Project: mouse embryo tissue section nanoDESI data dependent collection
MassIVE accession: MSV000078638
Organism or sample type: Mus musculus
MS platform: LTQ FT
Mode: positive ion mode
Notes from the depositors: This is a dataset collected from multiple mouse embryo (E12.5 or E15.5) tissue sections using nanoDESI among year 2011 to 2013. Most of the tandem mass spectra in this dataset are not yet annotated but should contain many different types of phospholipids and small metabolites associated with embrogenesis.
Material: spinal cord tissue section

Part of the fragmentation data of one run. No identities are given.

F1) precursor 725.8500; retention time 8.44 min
<pre>
[699.328, 100]
[667.379, 72]
[666.479, 66]
[665.344, 10]
[655.484, 10]
[653.314, 41]
[623.239, 29]
[602.490, 16]
[601.515, 45]
[600.422, 70]
[578.482, 13]
[563.287, 10]
[555.343, 10]
[543.619, 15]
[509.229, 13]
[430.085, 9]
[373.181, 12]
[305.294, 8]
</pre>

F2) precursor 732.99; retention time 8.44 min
<pre>
[731.454, 17]
[716.693, 14]
[714.654, 13]
[713.845, 24]
[674.382, 17]
[673.444, 29]
[672.450, 100]
[671.585, 19]
[670.692, 18]
[611.335, 19]
[607.647, 23]
[607.007, 14]
[586.910, 14]
[585.323, 16]
[571.930, 13]
[569.026, 21]
[491.422, 14]
[478.488, 19]
</pre>

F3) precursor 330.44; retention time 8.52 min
<pre>
[313.242, 2]
[299.152, 3]
[297.191, 2]
[285.270, 2]
[273.042, 12]
[272.237, 3]
[271.118, 5]
[269.290, 3]
[268.335, 2]
[262.041, 3]
[261.070, 16]
[206.044, 100]
[205.013, 18]
[204.085, 2]
[197.238, 2]
[184.053, 2]
[175.996, 2]
[148.014, 32]
</pre>

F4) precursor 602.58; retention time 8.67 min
<pre>
[574.329, 100]
[573.276, 23]
[556.373, 26]
[555.260, 15]
[544.433, 31]
[543.314, 55]
[542.403, 28]
[541.232, 24]
[540.316, 16]
[530.333, 26]
[529.394, 34]
[528.212, 96]
[498.437, 27]
[497.530, 15]
[479.355, 18]
[478.418, 23]
[477.362, 69]
[384.146, 24]
</pre>

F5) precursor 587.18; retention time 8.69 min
<pre>
[569.263, 16]
[568.245, 17]
[560.208, 10]
[559.327, 12]
[556.291, 13]
[542.451, 13]
[541.293, 37]
[528.339, 15]
[527.338, 29]
[525.429, 14]
[518.525, 10]
[463.326, 17]
[462.321, 24]
[430.294, 26]
[380.984, 11]
[348.221, 11]
[307.316, 8]
[305.253, 100]
</pre>

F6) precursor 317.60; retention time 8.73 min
<pre>
[274.074, 15]
[261.173, 12]
[258.105, 100]
[257.044, 18]
[254.198, 26]
[249.132, 24]
[241.004, 20]
[235.186, 22]
[228.111, 97]
[226.104, 35]
[215.226, 46]
[176.196, 11]
[170.128, 38]
[163.015, 18]
[162.206, 25]
[160.110, 66]
[132.966, 11]
[90.918, 11]
</pre>

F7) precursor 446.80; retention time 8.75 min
<pre>
[430.024, 100]
[429.230, 50]
[428.256, 38]
[419.335, 61]
[418.217, 80]
[417.403, 17]
[415.189, 12]
[395.484, 13]
[389.853, 17]
[388.848, 16]
[387.813, 22]
[372.346, 13]
[342.123, 23]
[333.119, 19]
[321.210, 31]
[304.965, 18]
[303.260, 15]
[163.983, 12]
</pre>

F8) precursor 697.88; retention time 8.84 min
<pre>
[680.105, 5]
[679.117, 4]
[653.370, 2]
[652.436, 3]
[639.312, 11]
[638.400, 5]
[637.187, 5]
[599.456, 3]
[574.482, 32]
[573.551, 100]
[572.689, 50]
[571.850, 9]
[552.521, 10]
[551.588, 33]
[550.768, 8]
[515.421, 2]
[441.301, 4]
[415.372, 6]
</pre>

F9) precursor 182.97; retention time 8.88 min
<pre>
[165.084, 61]
[164.198, 7]
[155.086, 100]
[147.087, 8]
[137.047, 8]
[127.005, 20]
[125.064, 3]
[123.128, 14]
[121.078, 3]
[119.084, 2]
[113.005, 3]
[111.078, 2]
[109.044, 3]
[105.011, 35]
[100.119, 4]
[99.024, 3]
[95.057, 3]
[81.013, 4]
</pre>

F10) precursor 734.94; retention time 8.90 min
<pre>
[717.415, 23]
[716.451, 35]
[715.633, 18]
[692.486, 11]
[691.510, 20]
[676.387, 42]
[675.468, 100]
[674.580, 68]
[665.925, 14]
[660.914, 24]
[659.970, 21]
[651.151, 11]
[647.432, 28]
[611.510, 18]
[551.362, 11]
[480.399, 13]
[479.378, 34]
[478.263, 17]
</pre>

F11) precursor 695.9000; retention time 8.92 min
<pre>
[678.572, 4]
[677.167, 3]
[676.396, 3]
[653.389, 4]
[637.328, 17]
[636.357, 9]
[635.246, 10]
[627.917, 4]
[622.153, 5]
[621.085, 6]
[597.306, 3]
[572.435, 47]
[571.492, 100]
[570.687, 16]
[550.455, 8]
[549.531, 20]
[532.014, 3]
[513.444, 3]
</pre>

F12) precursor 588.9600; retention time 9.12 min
<pre>
[572.123, 25]
[571.111, 23]
[570.133, 23]
[545.079, 22]
[544.162, 10]
[543.247, 16]
[542.023, 8]
[531.004, 8]
[530.128, 46]
[529.205, 100]
[527.995, 12]
[514.333, 9]
[477.204, 9]
[476.076, 14]
[465.257, 10]
[443.103, 9]
[399.038, 20]
[306.109, 9]
</pre>

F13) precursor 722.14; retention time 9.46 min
<pre>
[679.453, 15]
[677.481, 58]
[664.516, 15]
[663.587, 18]
[662.420, 14]
[661.348, 55]
[648.050, 15]
[646.945, 16]
[633.345, 13]
[599.512, 100]
[598.556, 19]
[597.470, 22]
[465.310, 17]
[464.274, 27]
[463.407, 14]
[438.332, 12]
[436.297, 19]
[435.280, 12]
</pre>

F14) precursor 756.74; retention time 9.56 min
<pre>
[738.147, 2]
[737.323, 2]
[698.496, 2]
[697.468, 33]
[696.477, 100]
[695.619, 16]
[632.535, 3]
[631.569, 26]
[608.996, 2]
[593.141, 2]
[573.553, 6]
[572.572, 17]
[571.725, 5]
[565.228, 2]
[551.453, 2]
[550.432, 3]
[549.156, 2]
[406.158, 2]
</pre>

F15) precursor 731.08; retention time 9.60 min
<pre>
[713.165, 9]
[712.009, 6]
[685.011, 4]
[672.524, 18]
[671.434, 50]
[670.327, 100]
[656.249, 5]
[607.355, 7]
[606.320, 6]
[605.414, 6]
[585.047, 5]
[584.126, 8]
[583.120, 6]
[569.237, 4]
[568.182, 8]
[567.099, 5]
[547.474, 6]
[546.584, 14]
</pre>

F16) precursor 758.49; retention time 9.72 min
<pre>
[739.990, 2]
[739.157, 2]
[700.243, 2]
[699.419, 61]
[698.570, 100]
[697.968, 54]
[634.486, 3]
[633.497, 6]
[629.960, 2]
[612.042, 2]
[596.098, 3]
[595.070, 2]
[575.552, 10]
[574.539, 19]
[573.572, 4]
[553.504, 2]
[552.730, 3]
[551.930, 2]
</pre>

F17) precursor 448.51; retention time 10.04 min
<pre>
[432.222, 55]
[430.960, 100]
[429.311, 42]
[420.256, 15]
[391.993, 19]
[389.322, 40]
[387.931, 13]
[387.236, 25]
[377.415, 11]
[375.131, 24]
[343.100, 27]
[337.394, 33]
[323.302, 20]
[321.192, 17]
[305.123, 21]
[289.019, 22]
[281.348, 13]
[207.263, 10]
</pre>

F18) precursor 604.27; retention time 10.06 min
<pre>
[586.283, 25]
[585.297, 26]
[576.533, 12]
[575.281, 23]
[573.962, 12]
[571.400, 12]
[558.412, 13]
[546.583, 14]
[545.267, 100]
[544.271, 30]
[543.271, 13]
[530.587, 20]
[529.266, 31]
[513.329, 10]
[499.284, 15]
[478.774, 14]
[458.234, 10]
[321.201, 12]
</pre>

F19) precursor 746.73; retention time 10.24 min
<pre>
[727.861, 4]
[703.563, 12]
[702.620, 4]
[687.565, 6]
[686.440, 100]
[685.429, 14]
[647.383, 3]
[622.769, 3]
[622.064, 2]
[621.456, 23]
[599.767, 2]
[584.143, 3]
[583.321, 2]
[562.400, 5]
[537.181, 2]
[489.431, 2]
[463.330, 5]
[462.063, 5]
</pre>

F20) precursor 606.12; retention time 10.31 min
<pre>
[587.467, 46]
[575.393, 20]
[574.085, 21]
[561.171, 22]
[560.250, 43]
[559.175, 22]
[548.412, 28]
[547.259, 100]
[546.384, 57]
[545.493, 44]
[538.178, 19]
[531.245, 26]
[437.312, 25]
[422.871, 22]
[415.147, 23]
[323.196, 29]
[321.143, 19]
[224.071, 22]
</pre>

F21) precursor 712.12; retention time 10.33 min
<pre>
[695.192, 5]
[694.396, 5]
[693.365, 4]
[668.593, 5]
[667.742, 4]
[666.881, 10]
[654.295, 7]
[653.353, 29]
[652.290, 11]
[651.268, 21]
[589.509, 14]
[588.469, 31]
[587.473, 100]
[586.417, 10]
[564.587, 5]
[549.331, 5]
[529.476, 6]
[527.588, 8]
</pre>

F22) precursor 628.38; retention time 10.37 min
<pre>
[611.446, 18]
[610.202, 27]
[609.298, 11]
[584.881, 9]
[570.434, 12]
[569.283, 100]
[568.241, 11]
[567.289, 14]
[558.898, 9]
[531.806, 9]
[518.897, 11]
[505.527, 43]
[504.398, 36]
[503.444, 58]
[458.422, 13]
[446.294, 11]
[341.249, 11]
[331.206, 10]
</pre>

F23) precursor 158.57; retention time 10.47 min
<pre>
[140.962, 2]
[140.039, 1]
[131.112, 2]
[130.015, 100]
[102.992, 2]
[101.932, 5]
[81.930, 29]
</pre>

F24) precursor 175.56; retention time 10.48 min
<pre>
[158.916, 2]
[157.998, 22]
[157.023, 12]
[147.072, 4]
[134.001, 8]
[133.053, 7]
[131.082, 6]
[128.965, 100]
[120.043, 1]
[119.070, 4]
[117.110, 1]
[104.974, 2]
[101.109, 2]
[98.952, 1]
[89.017, 2]
[86.973, 8]
</pre>

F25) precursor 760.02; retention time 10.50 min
<pre>
[741.943, 4]
[740.980, 15]
[701.522, 15]
[700.521, 11]
[699.417, 100]
[698.590, 17]
[673.509, 4]
[635.580, 6]
[634.252, 4]
[612.896, 5]
[612.024, 10]
[597.370, 8]
[596.227, 12]
[575.533, 13]
[569.994, 4]
[569.039, 13]
[568.231, 8]
[551.810, 6]
</pre>

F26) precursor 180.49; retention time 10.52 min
<pre>
[163.022, 8]
[152.052, 7]
[135.959, 100]
[122.966, 44]
[112.928, 41]
[104.104, 8]
[101.922, 20]
[100.988, 30]
[98.135, 4]
[94.977, 2]
[90.089, 2]
[78.955, 5]
[74.002, 10]
[68.933, 3]
</pre>

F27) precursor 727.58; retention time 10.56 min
<pre>
[708.539, 8]
[694.980, 2]
[683.518, 15]
[669.392, 41]
[668.402, 14]
[667.381, 100]
[653.178, 4]
[639.569, 3]
[604.423, 3]
[603.505, 12]
[602.598, 7]
[593.611, 2]
[545.577, 12]
[543.534, 9]
[542.742, 2]
[523.785, 1]
[521.300, 2]
[500.508, 2]
</pre>

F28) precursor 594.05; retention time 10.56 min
<pre>
[576.098, 73]
[575.269, 35]
[562.370, 26]
[561.454, 100]
[550.515, 73]
[547.110, 29]
[537.402, 42]
[533.377, 47]
[518.878, 63]
[510.221, 43]
[506.617, 27]
[505.411, 25]
[494.819, 34]
[481.344, 29]
[474.650, 24]
[393.299, 35]
[309.326, 58]
[193.141, 23]
</pre>

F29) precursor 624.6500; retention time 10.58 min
<pre>
[606.141, 54]
[605.139, 100]
[593.283, 36]
[591.299, 68]
[580.547, 46]
[579.712, 51]
[565.697, 86]
[564.490, 36]
[563.597, 39]
[561.416, 36]
[551.439, 47]
[501.521, 53]
[499.024, 62]
[482.517, 39]
[465.513, 35]
[440.538, 34]
[345.689, 42]
[322.939, 37]
</pre>

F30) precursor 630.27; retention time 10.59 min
<pre>
[616.447, 28]
[613.667, 16]
[611.991, 29]
[599.803, 14]
[597.670, 19]
[585.361, 16]
[584.537, 35]
[583.724, 31]
[571.419, 100]
[555.932, 23]
[546.620, 17]
[499.188, 13]
[489.216, 13]
[487.683, 12]
[447.238, 30]
[390.341, 13]
[347.421, 18]
[321.266, 23]
</pre>

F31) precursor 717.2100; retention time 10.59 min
<pre>
[707.805, 4]
[705.751, 7]
[704.776, 5]
[703.557, 8]
[700.542, 4]
[699.812, 6]
[698.672, 5]
[671.635, 4]
[659.344, 25]
[658.443, 35]
[657.422, 100]
[656.530, 28]
[633.758, 4]
[632.649, 12]
[631.692, 10]
[534.531, 8]
[533.425, 11]
[434.520, 4]
</pre>

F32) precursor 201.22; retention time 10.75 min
<pre>
[184.215, 28]
[182.224, 7]
[169.197, 4]
[167.010, 4]
[164.144, 4]
[159.034, 37]
[158.202, 9]
[157.085, 8]
[155.182, 10]
[143.007, 18]
[141.972, 17]
[141.010, 100]
[139.015, 6]
[130.149, 5]
[129.047, 17]
[113.069, 5]
[90.891, 5]
[74.024, 4]
</pre>

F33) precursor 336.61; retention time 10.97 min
<pre>
[317.883, 100]
[304.048, 29]
[292.047, 31]
[281.198, 26]
[279.246, 64]
[278.103, 54]
[277.211, 41]
[267.005, 16]
[254.066, 26]
[233.239, 31]
[224.984, 23]
[220.997, 22]
[206.059, 21]
[191.127, 30]
[189.031, 24]
[149.066, 28]
[132.995, 14]
[104.093, 17]
</pre>

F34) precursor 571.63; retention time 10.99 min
<pre>
[554.479, 73]
[553.479, 74]
[552.577, 96]
[544.282, 66]
[543.187, 90]
[541.587, 39]
[538.608, 33]
[526.200, 49]
[513.261, 100]
[512.161, 90]
[511.170, 68]
[460.030, 33]
[446.347, 35]
[445.539, 91]
[407.092, 35]
[405.140, 51]
[393.990, 43]
[387.246, 38]
</pre>

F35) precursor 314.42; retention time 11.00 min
<pre>
[300.348, 29]
[297.197, 73]
[296.206, 45]
[295.324, 29]
[283.093, 90]
[281.295, 37]
[271.223, 94]
[256.240, 34]
[254.237, 100]
[247.044, 40]
[246.054, 45]
[224.060, 33]
[210.055, 49]
[189.226, 30]
[186.034, 24]
[164.862, 29]
[158.171, 34]
[137.045, 38]
</pre>

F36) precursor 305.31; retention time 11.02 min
<pre>
[288.060, 36]
[287.108, 50]
[278.131, 7]
[277.237, 100]
[274.285, 5]
[271.997, 6]
[271.242, 5]
[269.201, 8]
[261.839, 7]
[259.313, 8]
[247.262, 5]
[245.171, 16]
[244.127, 9]
[215.226, 5]
[202.994, 12]
[179.961, 5]
[148.027, 33]
[133.142, 7]
</pre>

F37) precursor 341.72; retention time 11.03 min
<pre>
[325.935, 40]
[325.105, 100]
[324.035, 29]
[323.224, 86]
[310.233, 83]
[301.111, 43]
[299.988, 22]
[297.198, 84]
[282.204, 75]
[275.325, 33]
[274.200, 52]
[254.034, 36]
[230.154, 90]
[227.013, 21]
[213.888, 34]
[191.125, 21]
[164.965, 48]
[150.098, 32]
</pre>

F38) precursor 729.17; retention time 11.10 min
<pre>
[712.229, 8]
[711.091, 14]
[709.987, 14]
[685.084, 7]
[684.156, 8]
[682.167, 8]
[670.310, 27]
[669.340, 100]
[668.237, 13]
[605.371, 7]
[604.438, 12]
[603.413, 13]
[601.018, 8]
[583.123, 9]
[582.258, 16]
[566.072, 8]
[564.949, 11]
[545.441, 16]
</pre>

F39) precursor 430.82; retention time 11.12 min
<pre>
[413.987, 9]
[413.123, 26]
[412.038, 42]
[387.323, 7]
[385.880, 19]
[371.975, 38]
[371.140, 36]
[370.027, 8]
[362.173, 7]
[356.117, 10]
[319.315, 8]
[273.086, 9]
[255.029, 26]
[239.999, 100]
[239.189, 8]
[224.074, 11]
[222.994, 7]
[180.953, 41]
</pre>

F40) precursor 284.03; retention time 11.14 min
<pre>
[266.265, 40]
[265.155, 100]
[251.025, 23]
[245.122, 19]
[240.041, 48]
[238.760, 34]
[237.000, 47]
[212.044, 24]
[209.148, 35]
[207.224, 28]
[201.920, 20]
[196.949, 33]
[189.963, 27]
[185.852, 23]
[168.005, 49]
[167.058, 23]
[158.034, 61]
[98.066, 19]
</pre>

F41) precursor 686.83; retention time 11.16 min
<pre>
[669.099, 7]
[668.162, 10]
[667.353, 5]
[641.168, 6]
[628.402, 33]
[627.282, 100]
[626.297, 19]
[625.203, 5]
[618.986, 5]
[614.058, 9]
[613.034, 8]
[612.048, 19]
[603.012, 5]
[563.410, 5]
[562.347, 7]
[561.397, 19]
[558.991, 5]
[503.365, 10]
</pre>

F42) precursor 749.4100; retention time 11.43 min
<pre>
[730.360, 38]
[705.399, 100]
[704.027, 15]
[702.202, 15]
[689.306, 27]
[674.661, 20]
[661.283, 16]
[625.428, 31]
[587.063, 21]
[585.778, 16]
[573.097, 16]
[524.516, 14]
[494.377, 27]
[492.289, 22]
[466.308, 14]
[464.282, 42]
[463.475, 40]
[427.191, 15]
</pre>

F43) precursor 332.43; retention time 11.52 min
<pre>
[299.206, 6]
[287.109, 5]
[274.241, 10]
[273.229, 10]
[262.247, 4]
[261.101, 6]
[246.151, 4]
[228.119, 3]
[218.967, 7]
[214.883, 3]
[208.013, 5]
[206.183, 100]
[196.924, 5]
[186.147, 6]
[181.902, 4]
[180.893, 4]
[164.211, 4]
[120.038, 3]
</pre>

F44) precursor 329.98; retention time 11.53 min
<pre>
[313.189, 19]
[287.225, 24]
[285.011, 19]
[273.334, 15]
[270.885, 39]
[261.961, 40]
[260.830, 27]
[258.855, 26]
[255.093, 29]
[245.836, 100]
[245.170, 16]
[242.123, 19]
[231.809, 12]
[212.758, 14]
[205.887, 26]
[203.986, 15]
[203.155, 25]
[202.058, 50]
</pre>

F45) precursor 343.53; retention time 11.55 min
<pre>
[325.270, 23]
[324.323, 24]
[312.193, 55]
[310.046, 26]
[300.695, 22]
[297.289, 25]
[275.865, 100]
[264.306, 51]
[258.907, 18]
[257.268, 27]
[253.202, 21]
[250.254, 19]
[232.177, 26]
[230.233, 44]
[209.176, 35]
[202.045, 69]
[196.832, 30]
[172.111, 34]
</pre>

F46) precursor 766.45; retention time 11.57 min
<pre>
[748.550, 5]
[747.591, 5]
[733.387, 4]
[723.435, 52]
[722.354, 12]
[707.490, 100]
[706.592, 25]
[705.745, 5]
[682.271, 9]
[679.416, 6]
[641.429, 15]
[625.699, 8]
[583.516, 9]
[512.370, 15]
[511.264, 6]
[510.271, 14]
[509.338, 5]
[484.439, 4]
</pre>

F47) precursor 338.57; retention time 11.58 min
<pre>
[320.980, 66]
[319.892, 100]
[310.114, 6]
[308.048, 8]
[294.046, 21]
[280.259, 9]
[255.905, 14]
[252.291, 11]
[250.889, 6]
[230.132, 13]
[228.104, 28]
[226.968, 23]
[225.946, 7]
[220.839, 9]
[192.111, 59]
[191.225, 46]
[186.863, 45]
[96.979, 6]
</pre>

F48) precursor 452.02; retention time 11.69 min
<pre>
[435.182, 9]
[433.265, 13]
[421.237, 8]
[420.280, 20]
[419.194, 100]
[408.266, 6]
[406.167, 7]
[405.251, 20]
[393.999, 7]
[393.019, 13]
[392.065, 19]
[391.146, 12]
[379.230, 6]
[377.149, 21]
[363.215, 15]
[350.827, 9]
[305.009, 5]
[169.899, 11]
</pre>

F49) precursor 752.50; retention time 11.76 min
<pre>
[735.072, 12]
[734.238, 16]
[733.445, 9]
[708.147, 7]
[707.128, 13]
[694.369, 8]
[693.381, 100]
[692.423, 34]
[691.094, 9]
[629.540, 17]
[628.459, 14]
[627.520, 29]
[606.120, 18]
[605.248, 9]
[589.033, 8]
[584.093, 9]
[569.445, 27]
[563.057, 7]
</pre>

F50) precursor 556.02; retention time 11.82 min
<pre>
[529.326, 5]
[528.225, 29]
[527.219, 100]
[499.310, 2]
[484.302, 2]
[483.380, 4]
[465.182, 3]
[452.291, 2]
[451.218, 11]
[431.331, 2]
[430.295, 4]
[423.399, 1]
[305.187, 6]
[261.151, 1]
[245.084, 1]
</pre>

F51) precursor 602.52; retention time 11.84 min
<pre>
[575.314, 25]
[574.180, 100]
[543.322, 14]
[530.267, 23]
[529.210, 27]
[528.211, 73]
[512.200, 9]
[499.262, 11]
[498.269, 49]
[484.251, 16]
[482.147, 15]
[477.196, 19]
[438.208, 10]
[430.242, 17]
[384.168, 17]
[373.136, 7]
[308.164, 8]
[305.104, 13]
</pre>

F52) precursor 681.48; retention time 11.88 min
<pre>
[664.136, 64]
[663.050, 81]
[662.065, 50]
[653.284, 25]
[652.389, 65]
[651.713, 29]
[638.090, 25]
[637.232, 44]
[636.144, 51]
[635.168, 27]
[623.348, 55]
[622.265, 56]
[621.248, 100]
[558.506, 34]
[557.415, 63]
[556.331, 35]
[535.108, 31]
[533.108, 24]
</pre>

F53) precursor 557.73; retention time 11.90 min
<pre>
[541.146, 24]
[540.206, 42]
[539.128, 44]
[538.250, 18]
[529.236, 22]
[528.249, 100]
[515.135, 19]
[514.170, 14]
[513.058, 28]
[512.313, 19]
[499.237, 48]
[498.099, 19]
[497.116, 32]
[485.489, 17]
[484.315, 20]
[433.317, 24]
[411.111, 14]
[394.013, 14]
</pre>

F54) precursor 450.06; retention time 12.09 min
<pre>
[432.977, 23]
[420.426, 16]
[419.186, 40]
[403.817, 13]
[391.159, 100]
[390.077, 34]
[379.376, 29]
[377.308, 35]
[346.177, 17]
[337.135, 26]
[323.245, 24]
[297.163, 24]
[296.041, 17]
[294.187, 17]
[280.149, 22]
[250.284, 16]
[246.955, 16]
[169.115, 24]
</pre>

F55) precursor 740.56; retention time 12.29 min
<pre>
[723.038, 3]
[722.112, 8]
[721.222, 7]
[697.290, 9]
[695.663, 10]
[694.575, 5]
[681.587, 62]
[680.416, 15]
[616.516, 29]
[615.524, 100]
[613.085, 4]
[577.303, 7]
[557.254, 6]
[485.407, 5]
[483.453, 5]
[465.257, 4]
[455.450, 3]
[437.382, 4]
</pre>

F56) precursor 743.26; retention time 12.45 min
<pre>
[724.753, 13]
[714.455, 4]
[699.087, 5]
[698.258, 10]
[696.244, 5]
[685.041, 5]
[684.175, 6]
[683.348, 100]
[655.390, 7]
[644.292, 5]
[619.480, 4]
[618.518, 34]
[597.232, 4]
[596.230, 5]
[578.895, 6]
[559.333, 19]
[551.994, 5]
[486.192, 7]
</pre>

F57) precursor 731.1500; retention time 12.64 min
<pre>
[719.343, 3]
[713.673, 6]
[712.767, 3]
[699.523, 4]
[687.433, 3]
[686.463, 2]
[685.553, 3]
[672.413, 55]
[671.397, 100]
[670.456, 91]
[669.829, 19]
[643.437, 3]
[605.566, 3]
[559.369, 2]
[548.488, 9]
[547.420, 17]
[546.499, 9]
[545.443, 3]
</pre>

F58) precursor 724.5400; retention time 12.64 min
<pre>
[706.599, 3]
[693.541, 4]
[682.518, 2]
[666.463, 16]
[665.432, 11]
[664.661, 4]
[638.505, 3]
[601.524, 9]
[600.501, 19]
[599.506, 100]
[583.274, 2]
[579.097, 3]
[577.556, 6]
[542.642, 6]
[541.668, 2]
[441.398, 3]
[413.708, 3]
[321.112, 5]
</pre>

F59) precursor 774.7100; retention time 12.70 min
<pre>
[756.447, 14]
[728.894, 10]
[727.669, 12]
[715.531, 58]
[714.442, 100]
[687.325, 9]
[679.161, 10]
[651.706, 11]
[591.229, 14]
[568.126, 25]
[561.629, 9]
[546.557, 13]
[538.214, 9]
[524.452, 14]
[499.171, 10]
[413.183, 15]
[347.992, 21]
[231.076, 27]
</pre>

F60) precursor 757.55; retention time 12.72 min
<pre>
[740.480, 17]
[739.548, 26]
[700.428, 17]
[699.501, 46]
[698.505, 69]
[697.129, 100]
[685.385, 41]
[633.622, 23]
[633.012, 23]
[631.018, 31]
[575.642, 48]
[520.758, 23]
[503.048, 26]
[474.145, 16]
[388.095, 21]
[293.132, 21]
[281.029, 71]
[265.334, 26]
</pre>

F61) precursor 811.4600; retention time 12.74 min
<pre>
[793.198, 19]
[792.317, 37]
[782.297, 58]
[753.496, 100]
[752.632, 25]
[751.518, 83]
[688.583, 23]
[687.474, 21]
[686.547, 28]
[685.166, 30]
[629.333, 27]
[579.051, 21]
[564.805, 25]
[542.327, 19]
[528.356, 28]
[501.189, 17]
[463.421, 19]
[353.243, 19]
</pre>

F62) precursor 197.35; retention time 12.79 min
<pre>
[181.148, 7]
[180.094, 31]
[179.053, 100]
[171.152, 12]
[161.169, 19]
[155.084, 12]
[151.193, 16]
[141.064, 12]
[135.121, 7]
[125.087, 7]
[123.078, 8]
[121.055, 13]
[116.042, 12]
[111.133, 14]
[109.022, 24]
[105.052, 8]
[83.060, 8]
[81.088, 9]
</pre>

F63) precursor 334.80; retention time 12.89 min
<pre>
[317.206, 100]
[316.033, 8]
[303.149, 10]
[275.207, 15]
[254.239, 14]
[232.984, 12]
[225.284, 20]
[223.150, 15]
[215.132, 15]
[209.206, 7]
[204.857, 4]
[201.243, 15]
[195.248, 17]
[191.062, 12]
[152.066, 10]
[149.041, 65]
[118.003, 13]
[104.924, 16]
</pre>

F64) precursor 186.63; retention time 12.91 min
<pre>
[170.157, 4]
[169.048, 100]
[159.104, 3]
[155.120, 7]
[151.099, 10]
[150.173, 1]
[145.063, 3]
[141.083, 2]
[131.075, 2]
[127.107, 1]
[123.144, 3]
[82.084, 1]
</pre>

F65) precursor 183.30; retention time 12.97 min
<pre>
[165.164, 12]
[155.040, 100]
[140.116, 1]
[139.090, 7]
[137.019, 4]
[126.945, 25]
[125.030, 15]
[123.011, 4]
[112.096, 1]
[100.013, 6]
[83.100, 2]
[69.007, 3]
</pre>

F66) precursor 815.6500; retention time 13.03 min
<pre>
[769.888, 20]
[769.090, 31]
[768.115, 10]
[757.883, 4]
[756.484, 23]
[755.473, 100]
[745.475, 22]
[739.307, 15]
[722.650, 21]
[651.443, 4]
[637.140, 3]
[586.198, 9]
[577.502, 3]
[575.710, 3]
[391.374, 2]
[355.012, 38]
</pre>

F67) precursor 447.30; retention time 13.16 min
<pre>
[431.014, 71]
[430.080, 100]
[429.388, 33]
[420.187, 3]
[419.278, 13]
[418.246, 12]
[413.694, 3]
[404.031, 4]
[402.283, 3]
[401.372, 5]
[389.243, 4]
[388.077, 3]
[386.243, 3]
[343.112, 6]
[342.195, 10]
[341.031, 3]
[321.024, 5]
[140.981, 6]
</pre>

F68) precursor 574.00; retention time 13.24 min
<pre>
[556.204, 67]
[555.185, 80]
[539.910, 26]
[515.468, 100]
[514.461, 32]
[513.393, 44]
[507.075, 30]
[506.133, 35]
[497.116, 21]
[473.141, 32]
[468.314, 25]
[460.828, 26]
[446.113, 21]
[433.187, 30]
[390.936, 38]
[385.141, 29]
[335.395, 22]
[193.160, 30]
</pre>

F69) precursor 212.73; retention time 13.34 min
<pre>
[195.175, 53]
[177.222, 100]
[176.085, 5]
[166.917, 2]
[166.216, 6]
[156.083, 3]
[153.935, 16]
[143.006, 4]
[136.106, 3]
[130.013, 4]
[120.966, 1]
[118.833, 5]
[112.090, 2]
[105.044, 3]
[102.010, 2]
[93.945, 2]
[87.084, 2]
[82.910, 3]
</pre>

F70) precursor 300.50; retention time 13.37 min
<pre>
[284.063, 9]
[283.019, 100]
[281.231, 4]
[272.325, 4]
[271.274, 5]
[256.190, 3]
[255.238, 8]
[254.011, 6]
[252.999, 3]
[242.028, 42]
[240.241, 12]
[225.147, 6]
[211.247, 4]
[210.198, 10]
[206.194, 2]
[179.052, 2]
[169.099, 2]
[119.122, 1]
</pre>

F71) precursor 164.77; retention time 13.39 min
<pre>
[147.068, 100]
[145.829, 12]
[137.121, 7]
[136.011, 9]
[133.097, 9]
[129.059, 5]
[123.072, 18]
[122.039, 8]
[120.957, 6]
[118.942, 12]
[109.033, 7]
[108.044, 11]
[107.037, 23]
[105.021, 6]
[103.079, 19]
[95.003, 5]
[90.987, 6]
[81.056, 15]
</pre>

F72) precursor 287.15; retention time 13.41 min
<pre>
[269.034, 7]
[268.201, 58]
[259.054, 9]
[254.159, 7]
[245.757, 5]
[239.950, 16]
[235.914, 3]
[229.026, 7]
[228.251, 6]
[226.820, 100]
[205.909, 4]
[175.947, 8]
[174.046, 5]
[173.080, 8]
[169.059, 18]
[136.094, 8]
[130.981, 7]
[118.061, 7]
</pre>

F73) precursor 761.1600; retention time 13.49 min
<pre>
[743.584, 28]
[742.752, 21]
[741.922, 16]
[733.228, 17]
[717.197, 9]
[715.681, 16]
[714.511, 10]
[713.761, 10]
[702.469, 53]
[701.350, 100]
[700.389, 15]
[687.490, 10]
[637.584, 18]
[598.147, 12]
[578.370, 11]
[577.297, 15]
[571.053, 26]
[569.010, 22]
</pre>

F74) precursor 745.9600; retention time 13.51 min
<pre>
[728.132, 31]
[727.021, 27]
[718.373, 33]
[717.346, 18]
[701.997, 16]
[700.633, 20]
[687.381, 73]
[686.405, 95]
[685.424, 100]
[684.440, 14]
[673.425, 12]
[622.424, 14]
[619.792, 14]
[614.200, 16]
[606.619, 14]
[563.300, 23]
[562.435, 12]
[462.704, 16]
</pre>
